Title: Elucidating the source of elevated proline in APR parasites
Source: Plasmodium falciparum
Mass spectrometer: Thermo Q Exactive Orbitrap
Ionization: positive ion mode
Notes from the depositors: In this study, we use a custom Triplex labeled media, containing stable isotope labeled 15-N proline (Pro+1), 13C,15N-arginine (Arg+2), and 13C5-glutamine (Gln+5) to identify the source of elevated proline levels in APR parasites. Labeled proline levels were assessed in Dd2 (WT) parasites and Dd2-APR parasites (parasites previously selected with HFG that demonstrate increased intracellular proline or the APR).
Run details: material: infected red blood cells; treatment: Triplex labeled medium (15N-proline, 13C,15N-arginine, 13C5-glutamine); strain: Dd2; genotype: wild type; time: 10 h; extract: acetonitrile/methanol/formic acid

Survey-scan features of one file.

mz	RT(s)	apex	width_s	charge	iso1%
722.243	828	1.7e5	3	-	-
765.405	828	2.2e5	8	-	-
756.596	829	4.2e5	2	-	-
719.145	829	2.5e5	3	-	-
756.556	829	2.3e5	2	-	-
756.202	829	1.8e5	5	-	-
722.289	829	2.4e5	3	-	-
721.720	829	2.2e5	2	-	-
765.355	829	2.1e5	4	-	-
719.335	829	2.4e5	2	-	-
685.775	829	2.3e5	2	-	-
718.950	829	2.2e5	3	-	-
728.960	829	2.1e5	3	-	-
720.575	830	5.0e5	2	-	-
720.284	830	3.0e5	2	-	-
718.288	830	2.7e5	2	-	-
754.450	830	2.7e5	5	2	101
740.080	830	2.6e5	2	-	-
755.301	830	2.1e5	3	-	-
658.874	830	3.2e5	7	-	-
720.338	830	2.8e5	3	-	-
631.255	830	2.7e5	3	-	-
754.203	830	2.1e5	2	-	-
719.246	830	1.7e5	2	-	-
754.555	830	2.2e5	4	-	-
740.190	830	2.0e5	5	-	-
687.644	830	1.7e5	1	-	-
718.524	830	3.1e5	2	-	-
757.804	830	3.1e5	3	-	-
754.253	830	3.0e5	2	-	-
718.861	830	1.8e5	6	-	-
721.051	831	8.1e5	7	-	-
756.254	831	2.8e5	4	2	47
756.700	831	2.8e5	5	-	-
719.858	831	1.9e5	5	-	-
686.683	831	1.8e5	3	-	-
658.570	831	6.0e5	6	-	-
755.101	831	3.5e5	2	-	-
720.427	831	2.7e5	4	-	-
717.716	831	2.4e5	8	-	-
